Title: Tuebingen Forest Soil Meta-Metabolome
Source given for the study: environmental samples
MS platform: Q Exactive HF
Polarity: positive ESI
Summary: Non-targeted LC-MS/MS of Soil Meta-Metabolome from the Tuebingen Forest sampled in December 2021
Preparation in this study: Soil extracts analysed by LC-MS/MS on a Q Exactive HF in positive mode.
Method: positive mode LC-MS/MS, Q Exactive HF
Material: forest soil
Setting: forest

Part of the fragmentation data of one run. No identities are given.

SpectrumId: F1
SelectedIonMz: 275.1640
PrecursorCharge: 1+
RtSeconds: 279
msms:
  69.0340: 536
  81.0704: 495
  95.0859: 509
  107.0858: 491
  120.0557: 712
  135.0804: 490
  145.1010: 496
  147.0804: 593
  171.1167: 567
  213.1272: 568
  229.1580: 562
  231.1372: 999
  231.1735: 475
  275.1630: 798

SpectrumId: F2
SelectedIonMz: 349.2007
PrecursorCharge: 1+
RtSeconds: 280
msms:
  74.0970: 783
  95.0859: 574
  107.0858: 841
  109.1014: 772
  119.0856: 609
  121.1013: 548
  133.1012: 515
  135.0803: 528
  159.1167: 586
  285.1838: 999
  287.1994: 539
  303.1942: 548
  331.1891: 543
  349.1994: 509

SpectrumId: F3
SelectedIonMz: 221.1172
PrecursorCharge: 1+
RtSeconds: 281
msms:
  81.0704: 360
  93.0704: 361
  105.0702: 536
  107.0858: 480
  109.0287: 843
  119.0857: 500
  133.1012: 325
  147.1168: 385
  159.1168: 392
  161.0962: 327
  161.1324: 525
  177.1273: 544
  189.0906: 393
  221.1161: 999

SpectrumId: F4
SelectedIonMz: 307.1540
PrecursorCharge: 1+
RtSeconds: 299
msms:
  74.0970: 690
  81.0704: 848
  93.0703: 752
  95.0859: 818
  107.0857: 999
  119.0856: 811
  133.1012: 663
  145.1011: 679
  159.1168: 799
  197.1326: 711
  215.1430: 855
  243.1375: 755
  289.1063: 837
  307.1528: 717

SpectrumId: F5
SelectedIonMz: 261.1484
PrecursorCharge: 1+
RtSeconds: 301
msms:
  105.0702: 506
  107.0858: 501
  119.0857: 532
  133.1011: 445
  145.1012: 628
  147.0804: 488
  157.1011: 440
  159.0804: 478
  159.1167: 592
  171.1168: 519
  173.1324: 620
  215.1429: 698
  217.1221: 651
  261.1474: 999

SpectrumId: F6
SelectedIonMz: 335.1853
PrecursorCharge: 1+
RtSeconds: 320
msms:
  74.0970: 999
  81.0705: 595
  93.0704: 500
  95.0860: 585
  107.0859: 859
  109.1015: 484
  119.0857: 531
  121.1015: 568
  135.0807: 484
  137.0960: 486
  145.1011: 435
  149.0961: 458
  159.1168: 538
  335.1839: 509

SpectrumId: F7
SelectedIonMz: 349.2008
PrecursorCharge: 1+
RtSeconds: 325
msms:
  74.0970: 999
  81.0705: 567
  93.0703: 539
  95.0860: 581
  107.0859: 822
  109.1015: 553
  121.1013: 575
  145.1012: 530
  149.0963: 483
  159.1168: 522
  171.1169: 499
  285.1839: 612
  331.1907: 516
  349.1987: 523

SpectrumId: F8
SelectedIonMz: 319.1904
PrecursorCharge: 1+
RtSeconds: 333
msms:
  74.0970: 999
  81.0704: 725
  93.0704: 724
  95.0860: 700
  105.0702: 569
  107.0858: 962
  109.1015: 600
  119.0858: 734
  120.0558: 659
  121.1014: 702
  123.0806: 810
  133.1014: 603
  145.1012: 573
  319.1891: 675

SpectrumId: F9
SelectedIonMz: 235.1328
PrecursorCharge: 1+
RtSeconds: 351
msms:
  81.0704: 908
  93.0703: 693
  95.0859: 732
  99.0444: 594
  105.0702: 766
  107.0858: 851
  109.1013: 603
  119.0856: 999
  121.1014: 640
  131.0856: 636
  133.1013: 714
  189.1274: 579
  191.1426: 682
  219.1379: 699

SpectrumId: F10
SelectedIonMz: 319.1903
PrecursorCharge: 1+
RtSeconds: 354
msms:
  74.0970: 812
  81.0704: 789
  93.0703: 715
  95.0859: 925
  105.0702: 619
  107.0859: 999
  109.1015: 652
  119.0856: 692
  121.1013: 814
  159.1167: 649
  161.0962: 605
  171.1168: 609
  229.1585: 618
  319.1888: 657

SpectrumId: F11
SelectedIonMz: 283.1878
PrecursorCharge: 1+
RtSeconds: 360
msms:
  69.0705: 55
  74.0971: 53
  81.0704: 68
  93.0703: 57
  95.0861: 77
  107.0495: 81
  107.0859: 70
  120.0559: 85
  149.0960: 78
  183.1167: 54
  197.1325: 67
  225.1269: 63
  237.1649: 58
  283.1887: 999

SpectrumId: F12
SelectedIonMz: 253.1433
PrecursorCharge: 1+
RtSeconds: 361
msms:
  59.0498: 186
  81.0704: 271
  93.0704: 197
  95.0860: 257
  105.0701: 271
  107.0859: 219
  109.0651: 178
  119.0857: 243
  121.1013: 175
  161.1325: 177
  171.1165: 231
  189.1272: 383
  197.0971: 214
  253.1423: 999

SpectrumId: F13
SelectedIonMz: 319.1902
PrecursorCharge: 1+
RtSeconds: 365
msms:
  74.0970: 705
  81.0704: 938
  93.0703: 724
  95.0859: 813
  107.0858: 999
  109.1015: 609
  119.0856: 707
  120.0558: 654
  121.1013: 777
  123.1171: 618
  145.1013: 677
  149.0959: 671
  159.1168: 679
  319.1891: 811

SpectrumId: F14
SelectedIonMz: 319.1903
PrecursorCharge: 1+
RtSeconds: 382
msms:
  74.0971: 582
  81.0704: 663
  93.0703: 703
  95.0859: 737
  105.0702: 541
  107.0858: 999
  109.1015: 602
  119.0857: 646
  120.0557: 584
  121.1013: 661
  133.1010: 536
  145.1011: 548
  229.1585: 556
  319.1888: 795

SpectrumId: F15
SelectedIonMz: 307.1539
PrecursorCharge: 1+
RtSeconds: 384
msms:
  69.0706: 595
  81.0704: 907
  93.0703: 828
  95.0496: 597
  95.0860: 740
  105.0702: 725
  107.0859: 999
  109.0650: 621
  109.1013: 595
  119.0858: 740
  121.1013: 624
  133.1013: 735
  215.1430: 855
  261.1476: 683

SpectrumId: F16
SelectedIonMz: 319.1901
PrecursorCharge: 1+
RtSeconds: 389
msms:
  74.0970: 655
  81.0704: 816
  93.0702: 794
  95.0860: 726
  105.0701: 531
  107.0858: 999
  109.1012: 554
  119.0858: 632
  120.0557: 572
  121.1014: 755
  133.1010: 590
  145.1012: 568
  159.1170: 584
  319.1888: 841

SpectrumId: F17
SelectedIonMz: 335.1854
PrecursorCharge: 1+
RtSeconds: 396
msms:
  74.0970: 797
  81.0704: 783
  93.0703: 801
  95.0860: 760
  107.0495: 540
  107.0859: 999
  109.0650: 531
  109.1013: 576
  119.0857: 604
  121.1015: 807
  123.0807: 562
  133.1013: 580
  151.0754: 542
  335.1831: 650

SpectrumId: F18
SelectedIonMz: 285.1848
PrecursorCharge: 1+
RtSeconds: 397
msms:
  81.0704: 340
  95.0859: 494
  107.0859: 490
  109.1014: 267
  120.0558: 400
  125.0963: 331
  157.1012: 269
  159.0806: 324
  197.1328: 275
  225.1276: 267
  241.1214: 354
  241.1579: 356
  267.1735: 323
  285.1838: 999

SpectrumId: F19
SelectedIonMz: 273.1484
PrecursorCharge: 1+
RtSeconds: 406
msms:
  88.0762: 659
  95.0859: 509
  105.0701: 423
  106.0866: 530
  131.0855: 438
  145.0648: 838
  147.0805: 544
  171.0804: 655
  173.0960: 443
  199.1481: 957
  227.1430: 999
  229.1584: 527
  255.1376: 635
  273.1481: 544

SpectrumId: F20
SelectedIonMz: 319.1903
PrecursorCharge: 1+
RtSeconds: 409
msms:
  81.0704: 680
  93.0704: 606
  95.0860: 616
  107.0859: 793
  109.0651: 457
  119.0858: 485
  120.0560: 474
  121.1015: 560
  133.1011: 515
  137.0597: 492
  145.1011: 482
  149.0963: 491
  159.1169: 528
  319.1889: 999

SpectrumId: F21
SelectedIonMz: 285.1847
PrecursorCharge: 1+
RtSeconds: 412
msms:
  69.0341: 599
  81.0705: 551
  93.0704: 388
  95.0860: 572
  107.0859: 423
  120.0558: 626
  149.0963: 459
  159.0805: 513
  185.0960: 445
  197.1325: 391
  225.1274: 770
  241.1576: 432
  243.1371: 389
  285.1838: 999

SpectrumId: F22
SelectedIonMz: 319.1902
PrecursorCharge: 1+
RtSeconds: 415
msms:
  81.0704: 663
  85.0653: 535
  93.0703: 678
  95.0859: 811
  105.0701: 506
  107.0858: 999
  109.1013: 646
  119.0857: 639
  121.1013: 632
  133.1011: 606
  145.1011: 554
  149.0962: 517
  159.1168: 513
  319.1887: 781

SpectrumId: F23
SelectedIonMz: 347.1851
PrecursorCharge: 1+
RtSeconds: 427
msms:
  74.0970: 769
  95.0859: 480
  107.0858: 737
  109.1015: 574
  121.1013: 595
  187.1120: 515
  251.1795: 529
  269.1894: 999
  283.1683: 778
  285.1843: 710
  301.1793: 941
  329.1732: 495
  329.2115: 527
  347.1833: 929

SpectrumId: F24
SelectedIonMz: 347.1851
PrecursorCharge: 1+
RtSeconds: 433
msms:
  74.0970: 618
  93.0703: 567
  95.0860: 746
  107.0859: 834
  109.1015: 603
  119.0859: 506
  121.1013: 502
  159.1168: 630
  283.1689: 769
  285.1844: 824
  301.1785: 638
  329.1744: 531
  331.1897: 477
  347.1839: 999

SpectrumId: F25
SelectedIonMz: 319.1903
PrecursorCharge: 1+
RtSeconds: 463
msms:
  81.0704: 999
  85.0653: 546
  93.0704: 823
  95.0859: 909
  105.0703: 593
  107.0860: 968
  109.1015: 703
  119.0857: 846
  121.1015: 845
  133.1013: 679
  145.1012: 593
  149.0963: 597
  159.1168: 715
  319.1890: 910

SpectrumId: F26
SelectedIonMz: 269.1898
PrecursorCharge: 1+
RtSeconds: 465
msms:
  81.0705: 518
  95.0859: 676
  107.0860: 407
  109.1015: 415
  119.0857: 443
  131.0855: 368
  147.0804: 606
  157.1013: 383
  159.1169: 369
  169.1010: 448
  183.1170: 404
  213.1275: 369
  225.1634: 424
  269.1889: 999

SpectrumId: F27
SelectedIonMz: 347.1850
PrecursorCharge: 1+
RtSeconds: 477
msms:
  74.0970: 999
  81.0704: 682
  93.0704: 521
  95.0858: 691
  107.0858: 860
  109.1015: 732
  121.1013: 589
  149.0959: 734
  201.0910: 560
  283.1689: 757
  285.1843: 796
  301.1791: 773
  329.1741: 582
  347.1840: 994

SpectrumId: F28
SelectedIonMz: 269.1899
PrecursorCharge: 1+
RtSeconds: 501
msms:
  81.0704: 373
  85.0652: 281
  95.0860: 706
  131.0856: 388
  147.0806: 539
  157.1013: 351
  163.0756: 312
  169.1012: 380
  171.1167: 302
  183.1169: 326
  209.1329: 315
  211.1482: 397
  225.1642: 418
  269.1888: 999

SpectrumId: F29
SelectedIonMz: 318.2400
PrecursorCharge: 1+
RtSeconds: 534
msms:
  81.0704: 230
  93.0703: 213
  95.0859: 297
  105.0700: 187
  107.0859: 260
  109.1014: 207
  119.0857: 197
  121.1014: 209
  131.0859: 144
  133.1011: 148
  145.1015: 194
  149.0961: 151
  159.1167: 178
  318.2434: 999

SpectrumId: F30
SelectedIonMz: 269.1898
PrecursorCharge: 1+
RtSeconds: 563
msms:
  57.0706: 367
  69.0705: 443
  81.0704: 403
  95.0859: 575
  107.0858: 387
  109.1015: 576
  143.0857: 340
  147.0804: 621
  149.0960: 417
  169.1010: 349
  171.0806: 321
  171.1164: 337
  225.1635: 348
  269.1890: 999

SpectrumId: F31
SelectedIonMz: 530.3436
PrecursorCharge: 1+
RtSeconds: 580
msms:
  57.0706: 108
  74.0970: 999
  75.1004: 47
  217.0817: 35

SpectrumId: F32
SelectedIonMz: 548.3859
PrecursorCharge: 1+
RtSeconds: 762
msms:
  57.0706: 142
  74.0970: 999
  75.1003: 43
  217.1426: 48
  217.1691: 60
  298.3464: 37

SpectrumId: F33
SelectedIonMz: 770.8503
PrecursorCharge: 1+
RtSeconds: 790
msms:
  57.0706: 48
  74.0970: 227
  90.9771: 632
  95.0863: 37
  158.9640: 570
  226.9513: 999
  227.9544: 42
  294.9394: 39
  362.9259: 114

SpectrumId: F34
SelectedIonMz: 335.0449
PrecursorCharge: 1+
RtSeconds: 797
msms:
  57.0705: 32
  62.9823: 55
  69.0703: 37
  74.0968: 114
  89.0600: 50
  90.9769: 32
  107.0857: 39
  151.0954: 34
  267.0578: 999
  268.0609: 146
  269.0723: 80

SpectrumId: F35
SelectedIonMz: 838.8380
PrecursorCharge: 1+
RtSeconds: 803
msms:
  74.0969: 299
  81.0701: 37
  90.9771: 524
  109.1012: 31
  158.9640: 526
  191.1785: 35
  217.0060: 42
  226.9513: 999
  227.9547: 39
  294.9392: 53
  362.9258: 167
  430.9131: 47

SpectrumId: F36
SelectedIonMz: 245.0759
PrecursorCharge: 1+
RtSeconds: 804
msms:
  62.9821: 81
  65.0356: 52
  107.0855: 74
  124.0867: 228
  223.7932: 81
  225.0424: 264
  245.0760: 999

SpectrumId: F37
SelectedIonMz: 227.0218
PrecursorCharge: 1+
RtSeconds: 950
msms:
  55.0549: 582
  57.0704: 585
  69.0704: 999
  71.0861: 634
  81.0704: 481
  83.0859: 874
  86.0968: 761
  107.0854: 566
  143.0850: 479
  145.1011: 714
  147.0798: 448
  159.0803: 453
  171.0807: 521
  185.1322: 643

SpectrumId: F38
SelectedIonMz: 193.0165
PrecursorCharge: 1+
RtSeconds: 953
msms:
  69.0704: 758
  81.0703: 774
  93.0703: 785
  95.0858: 959
  104.0707: 849
  105.0700: 686
  107.0857: 983
  119.0857: 699
  121.1012: 855
  133.1011: 710
  135.0802: 959
  135.1165: 999
  147.1162: 943
  167.0549: 913
